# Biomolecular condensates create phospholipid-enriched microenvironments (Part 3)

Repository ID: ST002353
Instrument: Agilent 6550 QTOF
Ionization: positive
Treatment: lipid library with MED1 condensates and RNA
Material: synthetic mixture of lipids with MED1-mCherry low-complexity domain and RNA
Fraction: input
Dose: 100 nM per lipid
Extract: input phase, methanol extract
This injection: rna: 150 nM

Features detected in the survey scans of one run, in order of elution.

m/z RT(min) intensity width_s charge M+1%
287.230 17.77 3.3e3 9 - -
275.197 17.77 2.5e3 8 - -
250.186 17.77 2.0e3 8 - -
241.144 17.77 1.9e3 10 - -
319.261 17.79 2.7e3 26 - -
181.086 17.79 2.1e3 7 - -
1009.170 17.79 1.7e3 6 - -
230.176 17.79 1.7e3 8 - -
309.238 17.81 3.8e3 18 - -
227.128 17.81 3.2e3 47 - -
239.199 17.81 2.5e3 24 - -
280.208 17.81 2.5e3 11 - -
353.170 17.81 2.3e3 19 - -
147.113 17.82 2.8e4 29 - -
471.058 17.82 3.7e3 80 - -
155.078 17.82 2.4e3 18 - -
356.153 17.84 4.5e3 100 - -
717.080 17.86 1.3e4 130 - -
153.063 17.86 6.8e3 121 - -
404.011 17.86 3.4e3 66 - -
148.998 17.86 2.9e3 66 - -
462.362 17.86 2.3e3 9 - -
339.155 17.87 5.7e3 67 - -
305.246 17.87 4.4e3 50 - -
253.107 17.87 3.3e3 38 - -
396.045 17.87 3.1e3 76 - -
220.934 17.87 3.1e3 25 - -
323.257 17.87 3.1e3 66 - -
219.103 17.87 2.9e3 15 - -
287.124 17.87 2.5e3 10 - -
366.096 17.87 2.2e3 10 - -
115.086 17.87 2.1e3 20 - -
783.026 17.89 7.0e3 74 - -
217.106 17.89 4.3e3 28 - -
256.999 17.89 3.9e3 56 - -
339.038 17.89 3.5e3 108 - -
228.985 17.89 3.2e3 52 - -
363.288 17.89 3.0e3 35 - -
583.009 17.89 2.4e3 48 - -
148.116 17.89 2.4e3 17 - -
355.150 17.91 2.3e4 102 - -
189.000 17.91 4.4e3 60 - -
753.078 17.91 3.9e3 91 - -
289.247 17.91 3.6e3 30 - -
204.123 17.91 2.4e3 9 - -
345.235 17.91 2.2e3 8 - -
230.175 17.91 2.1e3 13 - -
331.023 17.91 2.0e3 10 - -
366.997 17.92 9.8e3 56 - -
259.016 17.92 7.0e3 73 - -
457.042 17.92 6.5e3 77 - -
231.095 17.92 2.2e3 5 - -
560.048 17.92 2.1e3 12 - -
382.029 17.94 9.1e3 77 - -
301.213 17.94 5.5e3 76 - -
575.043 17.94 2.3e3 7 - -
102.055 17.94 2.1e3 20 - -
263.199 17.96 5.7e3 107 - -
273.107 17.96 2.7e3 6 - -
372.255 17.96 2.3e3 13 - -
241.004 17.97 2.7e4 60 - -
485.011 17.97 1.1e4 51 - -
515.008 17.97 8.6e3 46 - -
479.024 17.97 7.8e3 79 - -
463.029 17.97 6.9e3 63 - -
598.955 17.97 4.1e3 72 - -
278.145 17.97 3.4e3 32 - -
386.969 17.97 2.8e3 37 - -
597.011 17.97 2.5e3 33 - -
387.285 17.97 2.0e3 7 - -
179.143 17.97 1.9e3 8 - -
275.198 17.97 1.7e3 8 - -
226.988 17.99 2.9e4 60 - -
177.014 17.99 2.6e4 97 - -
433.005 17.99 2.4e4 47 - -
352.006 17.99 6.2e3 52 - -
271.003 17.99 5.8e3 53 - -
232.158 17.99 2.1e3 7 - -
270.143 17.99 2.0e3 12 - -
254.935 17.99 1.9e3 13 - -
658.922 17.99 1.8e3 8 - -
449.000 18.00 8.7e3 44 - -
501.006 18.00 7.9e3 64 - -
437.153 18.00 7.0e3 69 - -
531.003 18.00 4.5e3 37 - -
285.241 18.00 4.2e3 34 - -
318.915 18.00 2.8e3 39 - -
323.155 18.00 2.7e3 27 - -
331.221 18.00 2.6e3 21 - -
300.988 18.00 2.5e3 31 - -
464.890 18.00 2.3e3 34 - -
301.251 18.00 2.1e3 16 - -
590.988 18.00 1.9e3 9 - -
739.062 18.02 1.1e4 109 - -
387.075 18.02 7.5e3 93 - -
323.007 18.02 4.9e3 51 - -
308.991 18.02 3.8e3 45 - -
567.014 18.02 3.7e3 45 - -
313.273 18.02 3.7e3 23 - -
326.939 18.02 3.0e3 63 - -
